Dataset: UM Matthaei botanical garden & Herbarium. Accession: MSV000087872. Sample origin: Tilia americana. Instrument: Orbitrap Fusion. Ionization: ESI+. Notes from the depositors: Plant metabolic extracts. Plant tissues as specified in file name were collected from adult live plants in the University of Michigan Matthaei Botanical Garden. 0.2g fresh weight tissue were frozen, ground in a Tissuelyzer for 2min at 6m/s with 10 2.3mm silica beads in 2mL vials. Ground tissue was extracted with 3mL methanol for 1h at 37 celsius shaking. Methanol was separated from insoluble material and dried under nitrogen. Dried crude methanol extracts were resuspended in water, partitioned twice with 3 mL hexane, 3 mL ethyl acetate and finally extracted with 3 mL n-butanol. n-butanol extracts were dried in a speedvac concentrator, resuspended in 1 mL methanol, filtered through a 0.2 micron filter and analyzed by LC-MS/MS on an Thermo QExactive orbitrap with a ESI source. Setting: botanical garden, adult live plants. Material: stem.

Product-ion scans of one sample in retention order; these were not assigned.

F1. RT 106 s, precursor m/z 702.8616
strong (>30%): 226.9510
medium (5-30%): 362.9256 158.9637 90.9769 294.9380
weak (<5%): 430.9115

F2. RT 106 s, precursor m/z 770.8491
strong (>30%): 226.9510
medium (5-30%): 362.9256 430.9122 158.9639 294.9371 90.9773

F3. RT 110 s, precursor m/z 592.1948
strong (>30%): 365.1049 250.0794
medium (5-30%): 134.0324 203.0522 185.0418

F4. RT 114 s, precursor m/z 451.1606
strong (>30%): 184.0635
medium (5-30%): 268.1035 136.0616 104.1072

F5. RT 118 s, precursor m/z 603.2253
strong (>30%): 603.2245
medium (5-30%): 441.1711 334.2420 334.2036 422.0889
weak (<5%): 138.0367 168.9492 74.9082 108.1382

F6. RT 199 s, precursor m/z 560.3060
strong (>30%): 398.2537 560.3023 380.2453
medium (5-30%): 334.1956 362.2315 163.0755 422.0636 344.2195 334.2571 334.2316 82.9393 500.8647 141.0049 69.9883 75.0570

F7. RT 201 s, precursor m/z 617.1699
strong (>30%): 455.1152
medium (5-30%): 599.1388 334.1232
weak (<5%): 581.1276 479.0948 329.0832 509.1025 527.1136 271.1275

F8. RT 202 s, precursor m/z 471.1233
strong (>30%): 471.1198 339.0742 357.0868
medium (5-30%): 234.0854 259.0786 441.1712
weak (<5%): 440.1652 234.0351 248.9261 371.3646 283.9109 77.9334 156.0885 110.1269

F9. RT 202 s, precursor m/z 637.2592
strong (>30%): 188.0704 205.0970
medium (5-30%): 236.0612 340.0817 334.1952 85.0288
weak (<5%): 506.3912 334.2283 174.9420 330.6866 67.0378 83.0179

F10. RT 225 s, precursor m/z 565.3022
strong (>30%): 368.1070 283.1552
medium (5-30%): 403.1375 206.0552 369.1138 353.0645 185.0415 205.0470 192.0774 385.1284 152.0817

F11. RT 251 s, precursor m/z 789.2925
strong (>30%): 789.2900 205.0464
medium (5-30%): 627.2369 334.1749 685.2437 593.3920 82.9382

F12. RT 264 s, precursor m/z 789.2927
strong (>30%): 789.2927 205.0471
medium (5-30%): 431.1658 577.1865 574.9484
weak (<5%): 528.4884 550.5426 154.1369 74.9719 115.0385 58.9426

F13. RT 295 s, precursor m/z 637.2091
strong (>30%): 637.2090
medium (5-30%): 619.2009 483.1831
weak (<5%): 321.1311 465.1702 334.2361 264.9254 82.9284 334.1710 244.2108 181.0583 374.9054 98.0117 96.0326 50.0131

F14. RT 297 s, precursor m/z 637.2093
strong (>30%): 637.2083
medium (5-30%): 619.2018 483.1835 334.2127 386.1501 293.9488 431.0410 211.0448 401.7044 92.9770 73.8743 67.9783

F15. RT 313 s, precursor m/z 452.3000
strong (>30%): 380.2422 452.2998
medium (5-30%): 132.0654 362.2318 344.2215 326.2107 314.2108 296.2003 308.2000
weak (<5%): 60.0450 320.2214

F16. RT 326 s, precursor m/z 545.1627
strong (>30%): 545.1549
medium (5-30%): 317.0837 203.0525
weak (<5%): 335.1259 218.9813 533.9103 152.0201 353.0504 128.0163

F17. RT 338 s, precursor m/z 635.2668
strong (>30%): 635.2655
medium (5-30%): 473.2154 382.1243 220.0703 219.0627 334.2208
weak (<5%): 334.2607 334.2798 383.1309 482.4139 137.8709 417.4359 276.7877 510.3869 58.9873 75.8733

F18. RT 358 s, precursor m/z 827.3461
strong (>30%): 827.3449
medium (5-30%): 334.2912 334.2472 365.1179 670.3792 82.9490 653.2169 562.0944 422.0596 267.0632 372.3974 229.8474
weak (<5%): 75.0722

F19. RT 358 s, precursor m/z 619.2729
strong (>30%): 619.2698
medium (5-30%): 334.2862 334.2460 271.2436 334.3194 579.7277 443.7877 370.8126 254.0032

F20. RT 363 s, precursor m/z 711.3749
strong (>30%): 267.0674 383.1509 285.0774
medium (5-30%): 365.1400 347.1287 384.1548 334.2564 308.0925 366.1426 268.0705 348.1335 267.0383 670.3952
weak (<5%): 334.2903 422.0986 364.1334 211.0435 58.9944

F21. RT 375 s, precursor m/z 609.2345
strong (>30%): 284.1389 130.0651
medium (5-30%): 388.1636 222.0909 282.1231 264.1005 294.1234 262.0860 444.1554 455.1598
weak (<5%): 132.0809 170.0597 334.3146 120.0808 270.1125 334.2688 107.0496

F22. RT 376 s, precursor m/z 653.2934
strong (>30%): 653.2917 351.1773 277.1046
medium (5-30%): 334.3343 151.0260 169.9848 271.3241
weak (<5%): 82.9371

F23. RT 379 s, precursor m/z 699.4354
strong (>30%): 369.1940 387.2048
medium (5-30%): 699.4365
weak (<5%): 410.2212

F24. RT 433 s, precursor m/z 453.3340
strong (>30%): 187.0362 453.3332
medium (5-30%): 334.3438 422.2189 334.3054 82.9500 271.2717 435.3257 334.4155 81.0703 67.8827 215.9093 123.0902

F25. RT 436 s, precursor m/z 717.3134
strong (>30%): 717.3128
medium (5-30%): 644.2433 537.5052 643.2393 334.3720 619.2422 576.5027 509.9783 334.4082 241.0695 699.3153
weak (<5%): 302.1120 238.0855 206.8443 119.0663

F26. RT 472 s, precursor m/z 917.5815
strong (>30%): 639.2797 579.2618 917.5710 607.2549 885.5499 565.2446
medium (5-30%): 503.2438 606.2449 552.2641 521.2523 621.2317 580.2665 799.5530 547.2340 899.5323 480.2543 551.2631 517.2234
weak (<5%): 520.2471 858.5740 595.2521 465.2272 535.2320 589.2442 477.2642

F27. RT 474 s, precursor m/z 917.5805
strong (>30%): 639.2803 579.2607 917.5715 607.2545 885.5521 565.2437
medium (5-30%): 503.2442 552.2780 606.2465 621.2300 521.2546 547.2318 580.2712 799.5526 551.2729 517.2239 858.5644 589.2366 899.5315 480.2494
weak (<5%): 638.2653 520.2501 535.2365 465.2273

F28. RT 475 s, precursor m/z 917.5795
strong (>30%): 639.2797 579.2609 917.5698 607.2531 885.5504 565.2429
medium (5-30%): 552.2764 503.2450 606.2480 521.2529 551.2682 799.5520 547.2332 580.2705 621.2337 858.5610 520.2449 595.2563 638.2653
weak (<5%): 517.2214 480.2502 899.5294 589.2371 534.2261 465.2293 561.2119 477.2670

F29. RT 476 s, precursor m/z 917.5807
strong (>30%): 639.2806 579.2602 917.5718 607.2532 885.5519 565.2436
medium (5-30%): 552.2773 503.2432 606.2470 521.2535 621.2318 580.2698 799.5472 547.2319 551.2529 858.5608 638.2580 517.2213 589.2385
weak (<5%): 520.2429 595.2537 534.2222 899.5241 480.2525 561.2139 843.5390

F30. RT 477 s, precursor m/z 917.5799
strong (>30%): 639.2807 579.2605 917.5730 607.2535 885.5500 565.2445
medium (5-30%): 552.2774 503.2450 606.2462 621.2355 551.2700 521.2546 799.5510 547.2358 580.2646 589.2401 858.5562 480.2498
weak (<5%): 517.2195 638.2661 899.5253 595.2476 520.2452 535.2367 465.2274
